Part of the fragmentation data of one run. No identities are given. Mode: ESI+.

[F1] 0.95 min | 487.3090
145.1002   4
147.1189   4
149.1334   2
157.1013   2
159.1168   5
161.1324   3
167.1020   1
185.1312   3
187.1484   1
193.1224   1
195.1363   1
199.1461   3
209.1317   2
213.1647   5
227.1432   2
227.1763   3
241.1590   2
241.1961   4
245.1542   7
246.1572   2
247.1708   3
254.2037   3
259.1706   4
261.1853   3
273.1839   3
295.2443   1
299.2066   2
319.2394   3
337.2509   6
355.2639   100
356.2664   28
357.2705   3
373.2760   13
374.2777   4
431.2839   3
433.2378   2

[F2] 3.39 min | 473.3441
361.1504   5
473.3463   100

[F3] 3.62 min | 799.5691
273.1887   3
337.2547   3
355.2645   100
356.2649   21
357.2828   5
373.2727   11
709.5184   3
710.5328   3
727.5248   11
728.5280   3
745.5430   3
746.5366   3

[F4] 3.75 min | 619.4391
204.9793   3
237.1115   3
248.9792   4
269.9338   4
274.9367   3
287.9467   3
289.9420   6
291.9409   4
292.9243   2
311.9479   4
329.9563   3
331.9583   6
333.9510   5
351.9562   7
352.9466   5
353.9529   2
354.9324   3
391.9727   4
393.9687   21
395.9669   3
411.9819   4
413.9764   12
414.9675   5
415.9726   13
455.9870   19
457.9834   9
475.9933   24
477.9864   40
478.9919   5
538.0109   3
540.0031   100
541.0089   9
558.0164   44
559.0177   3
602.0259   3
619.4374   82

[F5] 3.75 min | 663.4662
209.0801   5
389.2667   7
663.4645   100

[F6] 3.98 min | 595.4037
207.1068   2
209.0765   2
219.0992   17
220.0991   2
247.0953   3
277.2088   4
281.1322   2
295.1120   3
301.1986   2
317.1790   90
318.1832   19
319.1964   4
321.1753   2
323.1492   2
333.1723   2
335.1896   100
336.1939   21
351.1765   3
353.2031   5
459.2379   2
593.3060   4
593.3817   13

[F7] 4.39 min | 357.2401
315.1948   30
316.1921   5
355.2788   10
357.2399   100

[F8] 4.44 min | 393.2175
237.1078   6
315.1933   24
337.2082   7
357.2390   100
358.2432   19
359.2421   5
393.2218   5

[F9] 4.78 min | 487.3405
157.1215   6
487.3409   100

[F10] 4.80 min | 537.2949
153.0500   18
169.0997   7
177.0880   8
193.0823   6
195.0992   6
209.0747   6
219.1372   6
223.0633   21
225.0408   8
237.1138   8
238.1157   8
249.1419   8
251.1227   8
256.2650   12
275.1610   70
276.1620   10
277.1796   6
285.0114   18
289.1841   6
299.0639   9
315.1889   11
335.1821   7
343.2185   6
351.1719   6
355.0696   17
356.0696   7
371.2562   92
372.2576   24
373.2749   6
375.2118   6
483.3046   28
484.3064   8
501.3198   100
502.3206   39
503.3274   13
537.2955   55

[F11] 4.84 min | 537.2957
145.0993   5
153.0507   7
179.0693   13
179.1100   6
181.0850   8
193.0820   5
195.0926   7
209.1102   12
211.0934   7
225.0449   7
235.1314   8
256.2619   8
257.1884   6
273.1815   5
275.1601   9
275.1994   15
315.1939   10
316.2030   5
335.1822   6
345.2411   14
355.0740   10
371.2548   53
372.2572   17
375.2158   16
376.2195   5
377.2273   6
483.3123   7
499.3447   6
501.3179   100
502.3200   32
503.3222   7
535.3084   6
535.4071   7
537.2965   41

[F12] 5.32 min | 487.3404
172.1201   5
175.1123   4
177.1264   6
187.1075   5
219.1012   5
221.1128   4
233.1148   93
234.1181   13
487.3434   100

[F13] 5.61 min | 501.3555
181.0827   6
193.0850   7
195.1000   6
211.0894   4
223.0950   6
233.1136   48
234.1174   6
311.1444   4
459.3063   7
461.2868   4
501.3605   100

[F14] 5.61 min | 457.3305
157.1010   5
209.0778   7
309.1326   5
455.2159   5
457.3329   100

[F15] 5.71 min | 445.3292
197.0769   3
443.3361   26
445.3294   100

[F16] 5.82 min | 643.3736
145.1001   9
147.0812   5
161.0952   6
163.1102   8
173.0974   5
177.0929   5
177.1282   7
191.1053   8
193.1188   5
195.0978   4
209.0779   7
209.1159   4
243.2104   5
247.1657   4
258.1969   4
261.1826   5
267.1201   5
271.1685   12
275.1996   20
277.2163   4
289.1799   20
307.1909   44
308.1935   9
325.1579   4
329.1722   50
330.1731   15
331.1871   4
347.1818   5
479.3170   5
569.4132   6
607.3955   100
608.4032   38
609.4041   8
641.3477   4
641.4288   6
643.3743   53

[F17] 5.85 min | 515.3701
149.0949   3
181.0841   3
193.0838   13
197.0777   4
201.1290   3
207.1406   3
237.1006   4
265.1389   3
275.2021   3
346.2792   3
347.1776   3
473.3269   3
513.2349   4
515.3713   100

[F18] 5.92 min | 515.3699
147.1148   3
179.1033   3
181.0850   4
197.0798   8
237.1088   6
249.1856   4
255.1193   4
275.1950   3
295.1135   3
315.1908   3
325.1551   5
473.3162   3
474.3277   4
513.2664   4
513.3606   5
513.4186   3
515.3702   100

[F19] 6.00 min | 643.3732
147.1165   9
149.0970   6
157.1001   13
165.0885   7
165.1292   7
177.1638   6
181.0839   8
191.1047   9
195.0954   13
207.0978   10
209.0773   13
239.1264   6
239.1801   6
251.1248   8
267.1249   8
271.1734   8
275.2026   8
277.2147   16
289.1826   19
293.1695   6
307.1922   27
311.1371   7
329.1731   55
330.1754   9
365.1942   11
415.2795   7
529.3529   8
569.4216   15
605.3464   7
605.3979   8
607.3996   81
608.4028   35
641.3132   8
641.4355   6
641.4888   8
643.3752   100

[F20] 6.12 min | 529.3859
175.1106   7
181.0821   7
193.0810   13
193.1224   7
195.0963   8
197.0775   11
209.0807   14
223.0887   9
225.0713   7
233.1149   16
251.1238   7
253.1029   8
267.1147   8
277.2123   6
311.1420   6
323.1402   6
527.4180   9
529.3872   100

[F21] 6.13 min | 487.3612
163.1117   6
181.0827   9
223.0896   5
301.2160   5
484.3533   4
485.3599   72
487.3604   100

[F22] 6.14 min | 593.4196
147.1176   1
149.1325   2
153.1243   3
159.1193   1
161.1328   4
163.1486   2
165.1269   2
171.1152   2
173.1315   2
175.1472   3
177.1259   1
177.1617   1
179.1446   3
181.1213   1
193.0816   2
207.1393   3
209.0782   2
231.2142   2
241.1943   1
249.2198   5
259.2066   4
263.2365   2
277.2152   13
278.2194   4
297.1807   5
301.2114   4
310.3094   2
315.1923   63
316.1958   11
317.2039   2
493.3282   5
494.3310   1
557.4581   3
591.3517   1
591.4062   2
593.4171   100

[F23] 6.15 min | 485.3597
181.0818   33
195.0949   20
223.0923   17
275.1991   18
295.1515   19
441.2988   23
483.2468   22
483.2994   18
483.3449   100
485.3532   48

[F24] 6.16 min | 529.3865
181.0812   6
193.0836   4
205.0878   2
209.0741   3
209.1199   4
255.1145   3
275.1953   2
277.2231   3
293.1021   2
311.1474   2
487.3457   3
527.3729   2
529.3848   100

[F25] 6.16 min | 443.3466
181.0816   47
181.1182   100
237.1033   39
237.1462   63
441.2764   41

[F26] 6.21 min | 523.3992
181.0829   12
195.0972   11
209.0780   17
221.1107   13
263.1252   13
279.1580   9
295.1494   10
337.1636   10
521.2743   14
521.3175   12
521.3765   24
523.3983   100

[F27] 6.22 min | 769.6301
149.1308   3
177.0870   3
181.0790   3
183.0621   3
193.0831   4
197.0821   5
237.1153   6
271.1140   3
275.1989   4
279.1643   4
293.0996   3
293.1671   3
315.1921   4
353.1566   3
369.1930   3
371.2171   3
383.1741   3
387.2137   3
395.2001   4
489.3865   7
501.3919   4
516.4122   3
557.4424   5
571.4674   7
663.4226   3
767.3795   3
767.6412   3
769.6330   100

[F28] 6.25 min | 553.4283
151.1114   6
151.1479   4
159.1171   4
165.0867   4
171.1214   4
173.1339   7
175.1474   4
177.1268   4
181.0842   5
191.1068   4
193.0843   4
197.0776   7
207.0976   4
217.1543   6
235.1281   6
237.1092   13
253.1034   4
265.1044   5
265.1392   4
275.2035   5
277.2184   5
291.1623   4
295.1483   5
298.3461   4
305.2512   4
309.1353   4
317.2525   4
321.2126   4
550.6301   100
551.3979   13
551.6310   61
553.4296   9

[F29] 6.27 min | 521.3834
237.1070   44
251.0886   34
463.2347   39
518.3510   34
518.3852   73
519.3657   100
519.4110   100
521.3777   66

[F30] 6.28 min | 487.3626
179.1026   5
485.2411   5
487.3613   100

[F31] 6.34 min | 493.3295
149.1308   4
153.0488   4
181.1566   3
193.0842   4
215.1040   4
233.1145   100
234.1181   12
235.1280   3
237.1078   3
249.1218   2
253.1067   3
279.1181   2
301.2153   2
349.1544   3
431.3030   3
491.2617   3
493.3301   17

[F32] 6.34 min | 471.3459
161.1290   6
163.1487   9
197.0821   6
209.0811   11
235.1399   6
241.1944   6
243.2128   8
277.2147   6
281.1325   6
283.1164   6
311.1493   5
471.3442   100

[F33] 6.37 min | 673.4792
167.1091   5
175.1073   7
175.1482   7
177.1270   6
181.0844   8
195.0974   10
197.0786   7
209.0773   7
222.0830   5
237.1115   8
245.2255   6
255.1220   12
263.2391   7
315.2042   6
356.2633   5
371.1660   5
395.2550   60
396.2556   17
412.3446   5
671.3901   6
671.5159   12
673.4764   100

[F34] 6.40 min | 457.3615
166.0578   52
181.0807   100
183.0589   41
193.0831   52
196.0974   40
223.0947   45
253.1059   72
255.1207   55
295.1451   52
455.3336   41

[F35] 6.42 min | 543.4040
147.1136   53
161.1317   53
181.0835   99
193.0826   67
195.0982   57
256.2655   88
267.1121   57
277.2213   51
293.1348   43
295.1588   54
312.2925   49
540.5361   68
541.4450   56
541.5368   79
543.4076   100

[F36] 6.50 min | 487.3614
181.0868   4
195.0969   4
197.0809   3
209.0754   4
223.0959   3
429.2634   3
487.3600   100

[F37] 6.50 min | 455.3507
165.0884   69
177.0867   82
193.0811   58
195.0992   67
195.1378   100
197.0797   68
233.1129   71
237.1103   63
267.1570   83
295.1506   75
453.2312   92

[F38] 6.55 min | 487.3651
197.0753   4
443.3060   4
485.3552   17
487.3618   100

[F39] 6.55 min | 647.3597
147.1189   8
159.1199   10
163.1490   13
179.1069   9
187.1101   8
197.0781   11
215.1776   12
243.2126   9
257.1898   14
275.1610   8
275.2010   57
276.2054   13
277.2148   15
293.2059   10
297.1816   64
298.1873   15
301.2101   16
315.1920   19
323.1453   8
347.1860   22
348.1920   9
371.2153   19
389.2278   100
390.2313   15
535.2975   13
573.3842   11
575.4088   32
576.4130   20
589.4091   8
591.3668   22
609.4102   13
610.4103   11
644.5143   9
645.3914   14
645.4813   18
645.5483   13

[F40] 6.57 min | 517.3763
153.0909   8
166.0917   5
177.0887   5
251.1267   6
255.1218   5
386.3406   9
514.3936   15
514.5361   6
515.3488   10
515.4449   13
517.3704   100

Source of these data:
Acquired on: maXis
Sample: method: LC-MS/MS, maXis Q-ToF, positive mode; run type: standard; material: synthetic acyl ester mixture with fatty acid C18:3
Data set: Synthetic mixtures of acyl esters
Keywords: acyl esters, lipid
Repository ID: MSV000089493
